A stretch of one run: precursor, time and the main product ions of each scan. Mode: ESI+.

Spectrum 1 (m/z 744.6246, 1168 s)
strong (>30%): 603.627 604.632
medium (5-30%): 605.632 265.295 308.338 339.342 266.297 578.604 741.623 601.610 95.097
weak (<5%): 164.031 245.130 109.114 607.635 130.086 120.101 135.137 340.340 417.210 600.596 606.645

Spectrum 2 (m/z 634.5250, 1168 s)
strong (>30%): 380.297 337.288 337.151 255.169 322.275 319.207 322.295 176.137 314.171 591.366 321.290 174.126 319.275 221.159 367.155 287.318 300.159 545.536 108.937 165.087 223.116 466.240

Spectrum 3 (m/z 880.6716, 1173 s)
strong (>30%): 577.600 575.587 578.603
medium (5-30%): 576.590 579.607 239.276 286.108 220.066 304.122
weak (<5%): 265.284 796.673 878.705 188.121 339.332 206.128 250.082 121.117 268.095 265.143 794.634 862.715 111.141

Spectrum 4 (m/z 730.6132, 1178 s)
strong (>30%): 589.599 590.607
medium (5-30%): 591.611 294.319 265.286 165.186 565.598 135.136 591.563 325.317
weak (<5%): 111.129 592.623 305.166 164.026 183.087 339.341 340.335 121.115 109.117 183.177 236.988 420.241

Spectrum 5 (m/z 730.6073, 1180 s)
strong (>30%): 589.604 590.604
medium (5-30%): 591.608 294.321 109.115 265.288 325.321 339.336 163.171
weak (<5%): 135.132 728.609 251.255 111.129 133.102 586.575 394.285 188.101 209.101 727.578 229.194 277.297 116.094

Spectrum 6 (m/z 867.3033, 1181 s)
strong (>30%): 554.082 563.577
medium (5-30%): 564.583 103.089 561.564 377.100 555.085 125.079 360.231 220.069 462.083 369.206 300.108 262.210 188.114 173.117 441.167 561.905 233.147 255.068 240.178 174.145

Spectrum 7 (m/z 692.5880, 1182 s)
strong (>30%): 551.579 549.565
medium (5-30%): 552.590 550.566 239.274 313.315 221.253 659.306 690.522 553.591 548.555 155.018
weak (<5%): 552.518 411.220 690.191 131.049 282.314 642.998 95.100 271.239 472.147 115.092

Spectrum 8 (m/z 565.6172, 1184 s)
strong (>30%): 282.316 310.349 299.346
medium (5-30%): 283.319 311.358 327.377 281.330 309.363 521.260 173.086 119.076 358.212 315.983 449.278 101.076 295.121 563.461 366.240 266.124 295.994 131.052 232.108

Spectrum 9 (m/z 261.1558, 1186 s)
strong (>30%): 184.124 122.089 181.144 170.113 175.110 142.098 221.060 204.145 147.102 159.112 241.270

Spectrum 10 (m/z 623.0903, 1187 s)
strong (>30%): 540.076 478.050 558.091
medium (5-30%): 394.023 476.053 456.047 416.028 414.032 541.079 331.996 352.004 289.981 559.087 350.011 479.047 458.048 352.990 374.017 311.989 245.970
weak (<5%): 354.005 330.004

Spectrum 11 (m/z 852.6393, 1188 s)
strong (>30%): 549.557
medium (5-30%): 550.560 220.064 355.121 304.122 109.117 852.639 219.242
weak (<5%): 816.632 152.087 551.543 268.100 293.178 419.045 265.171 551.579 122.119 768.619 239.159 494.289 306.292 137.139

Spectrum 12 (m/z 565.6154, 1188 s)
strong (>30%): 310.350 282.316 299.345
medium (5-30%): 283.322 327.382 311.357 255.969 309.365 209.106 281.337 122.023 521.306 191.014 314.990 328.381 563.459 361.189 312.355 263.234 287.286 181.105 295.963

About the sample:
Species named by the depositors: Colostethus panamansis
Mass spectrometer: maXis
Study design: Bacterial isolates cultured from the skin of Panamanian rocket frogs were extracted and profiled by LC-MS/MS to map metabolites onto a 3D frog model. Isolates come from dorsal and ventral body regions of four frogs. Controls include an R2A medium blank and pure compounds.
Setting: dorsal skin
Extract: ethyl acetate
Medium: R2A broth
Study: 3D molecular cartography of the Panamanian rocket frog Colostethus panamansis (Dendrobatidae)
